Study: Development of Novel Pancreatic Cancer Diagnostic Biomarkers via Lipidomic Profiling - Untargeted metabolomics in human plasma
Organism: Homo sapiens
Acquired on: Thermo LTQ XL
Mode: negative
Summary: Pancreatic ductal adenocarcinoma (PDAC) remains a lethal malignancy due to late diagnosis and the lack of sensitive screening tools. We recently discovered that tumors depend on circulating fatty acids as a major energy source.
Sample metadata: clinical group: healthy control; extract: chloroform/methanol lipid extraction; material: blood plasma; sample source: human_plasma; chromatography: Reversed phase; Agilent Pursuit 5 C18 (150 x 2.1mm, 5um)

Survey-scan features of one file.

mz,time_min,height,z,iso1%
250.144,0.17,4.2e4,-,-
250.143,0.35,3.4e4,-,-
91.004,0.45,2.1e5,-,-
91.004,0.66,1.7e5,-,-
250.144,0.66,4.5e4,-,-
91.004,0.85,2.3e5,-,-
187.133,1.09,5.1e4,-,-
145.087,1.11,3.9e4,-,-
201.149,1.11,3.9e4,-,-
160.842,1.42,8.1e5,-,-
162.839,1.42,7.7e5,-,-
197.807,1.42,3.6e5,-,-
195.810,1.42,2.6e5,-,-
154.898,1.42,2.6e5,-,-
164.836,1.42,2.5e5,-,-
156.895,1.42,1.8e5,-,-
199.804,1.42,1.7e5,-,-
138.921,1.42,1.6e5,-,-
150.886,1.46,1.1e6,-,-
94.925,1.46,1.1e6,-,-
152.883,1.46,1.1e6,-,-
268.800,1.46,8.6e5,-,-
210.842,1.46,6.7e5,-,-
208.845,1.46,5.4e5,-,-
154.881,1.46,3.6e5,-,-
270.797,1.47,5.2e5,-,-
266.803,1.47,5.2e5,-,-
212.839,1.47,3.0e5,-,-
167.021,1.48,2.7e5,-,-
215.032,1.49,3.8e6,1,6
92.928,1.50,9.1e5,-,-
172.991,1.50,4.2e5,-,-
160.915,1.50,4.0e5,-,-
278.829,1.50,2.7e5,-,-
218.873,1.51,3.0e5,-,-
220.870,1.55,3.2e5,-,-
162.912,1.55,2.5e5,-,-
228.902,1.58,4.0e5,-,-
102.957,1.59,1.6e6,-,-
104.954,1.59,5.3e5,-,-
230.899,1.59,2.6e5,-,-
170.944,1.61,4.9e5,-,-
209.066,1.63,3.3e5,-,-
306.918,1.63,3.1e5,-,-
112.985,1.64,3.2e6,-,-
225.061,1.64,1.4e6,-,-
180.972,1.64,7.1e5,-,-
238.931,1.64,5.8e5,-,-
248.960,1.64,5.6e5,-,-
179.056,1.66,1.6e6,-,-
316.947,1.66,2.1e5,-,-
157.012,1.70,4.7e5,-,-
89.024,1.70,2.9e5,-,-
269.087,1.71,4.0e5,-,-
146.983,1.72,4.0e5,-,-
420.249,1.74,1.8e5,-,-
103.040,1.75,2.3e5,-,-
167.021,1.77,5.0e5,-,-
172.991,1.77,1.7e5,-,-
150.886,1.78,3.5e5,-,-
268.800,1.78,2.3e5,-,-
208.845,1.78,1.7e5,-,-
270.797,1.78,1.5e5,-,-
210.842,1.79,2.2e5,-,-
266.803,1.79,1.4e5,-,-
152.883,1.80,3.4e5,-,-
367.157,1.85,6.6e5,-,-
129.056,1.86,5.2e5,-,-
199.804,1.89,1.9e5,-,-
171.066,1.89,1.5e5,-,-
195.810,1.92,3.1e5,-,-
162.839,1.97,1.1e6,-,-
160.842,1.97,1.1e6,-,-
369.173,1.97,4.6e5,-,-
197.807,1.97,4.3e5,-,-
164.836,1.97,3.7e5,-,-
397.177,1.97,1.9e5,-,-
242.175,2.16,2.4e5,-,-
219.844,2.17,1.1e5,-,-
410.220,2.31,3.4e6,1,23
374.244,2.31,5.6e5,1,23
422.255,2.32,1.4e5,-,-
91.004,2.34,3.6e5,-,-
420.249,2.35,4.2e6,1,25
239.092,2.40,1.3e5,-,-
164.854,2.44,2.0e5,-,-
152.883,2.55,1.5e5,-,-
154.898,2.55,8.6e4,-,-
164.927,2.61,1.7e5,-,-
257.818,2.61,1.6e5,-,-
255.821,2.61,1.5e5,-,-
353.130,2.68,1.2e5,-,-
351.133,2.69,3.8e5,-,-
293.175,2.70,3.4e6,1,19
329.151,2.70,1.2e6,1,18
191.107,2.70,3.6e5,-,-
236.105,2.70,1.6e5,-,-
361.162,2.70,1.6e5,-,-
239.128,2.70,1.3e5,-,-
221.154,2.71,9.2e4,-,-
164.836,2.76,1.2e5,-,-
104.954,2.81,1.0e5,-,-
154.898,2.81,7.0e4,-,-
219.845,2.88,1.8e5,-,-
255.821,2.88,1.6e5,-,-
257.818,2.88,1.6e5,-,-
343.993,2.88,7.8e4,-,-
212.979,2.88,7.4e4,-,-
173.118,2.93,7.5e4,-,-
221.842,2.94,1.2e5,-,-
187.133,2.96,8.5e4,-,-
102.957,3.11,3.3e5,-,-
174.956,3.11,1.9e5,-,-
267.123,3.11,1.6e5,-,-
173.092,3.11,1.1e5,-,-
170.944,3.11,9.2e4,-,-
172.991,3.11,8.2e4,-,-
140.986,3.11,7.3e4,-,-
168.989,3.14,4.9e4,-,-
481.279,3.20,5.0e5,1,27
172.991,3.23,6.4e4,-,-
265.147,3.25,2.5e5,-,-
173.104,3.30,1.0e5,-,-
297.152,3.30,5.6e4,-,-
233.154,3.37,1.5e5,-,-
238.931,3.37,5.4e4,-,-
242.943,3.43,5.6e4,-,-
215.164,3.47,1.8e5,-,-
173.027,3.47,6.8e4,-,-
112.985,3.52,8.0e5,-,-
311.167,3.52,3.0e5,-,-
180.973,3.52,1.4e5,-,-
173.118,3.52,1.3e5,-,-
201.149,3.52,9.8e4,-,-
212.979,3.52,8.1e4,-,-
248.960,3.52,7.8e4,-,-
309.173,3.52,7.3e4,-,-
239.066,3.60,2.9e5,-,-
391.295,3.73,4.9e6,1,25
427.272,3.73,1.6e6,1,25
454.291,3.73,2.2e5,-,-
449.254,3.73,1.6e5,-,-
459.282,3.75,2.0e5,-,-
293.178,3.79,2.9e5,-,-
325.183,3.79,2.6e5,-,-
295.227,3.80,1.6e5,-,-
241.180,3.84,1.9e5,-,-
250.144,3.87,7.7e5,1,16
343.227,3.91,1.3e5,-,-
323.170,3.97,4.1e5,-,-
313.141,3.97,3.9e5,-,-
339.199,3.97,3.5e5,1,18
315.138,3.97,1.5e5,-,-
180.973,3.97,1.1e5,-,-
277.165,3.97,1.1e5,-,-
187.133,3.97,7.1e4,-,-
248.960,3.97,6.6e4,-,-
297.243,3.98,1.6e5,-,-
229.180,3.98,1.2e5,-,-
267.196,3.98,9.5e4,-,-
255.196,4.04,4.5e4,-,-
321.219,4.06,5.9e4,-,-
313.237,4.08,4.8e4,-,-
212.978,4.08,4.4e4,-,-
243.196,4.09,2.1e5,-,-
257.211,4.14,2.0e5,-,-
586.313,4.14,9.9e4,-,-
512.298,4.16,1.7e5,-,-
321.210,4.17,8.0e4,-,-
473.281,4.19,5.8e5,1,29
319.227,4.19,1.4e5,-,-
538.313,4.27,3.2e5,1,27
378.240,4.27,7.3e4,-,-
269.211,4.29,1.2e5,-,-
159.102,4.29,5.3e4,-,-
271.227,4.31,2.5e5,-,-
249.149,4.36,3.8e5,-,-
612.328,4.37,1.1e5,-,-
524.276,4.38,2.7e5,-,-
588.328,4.40,2.9e5,1,31
500.276,4.41,1.9e5,-,-
564.328,4.43,1.0e6,1,28
295.227,4.43,1.3e5,-,-
476.277,4.45,2.3e5,-,-
554.300,4.46,7.4e4,-,-
283.227,4.48,6.7e4,-,-
285.242,4.49,3.2e5,-,-
379.232,4.50,1.5e5,-,-
215.165,4.50,7.4e4,-,-
187.133,4.53,9.7e4,-,-
286.246,4.53,5.7e4,-,-
311.258,4.54,8.0e4,-,-
299.258,4.58,3.0e5,-,-
173.118,4.58,1.6e5,-,-
201.149,4.58,8.5e4,-,-
159.102,4.58,6.2e4,-,-
590.344,4.59,9.8e4,-,-
295.227,4.59,7.2e4,-,-
145.087,4.59,6.2e4,-,-
480.307,4.64,4.2e4,-,-
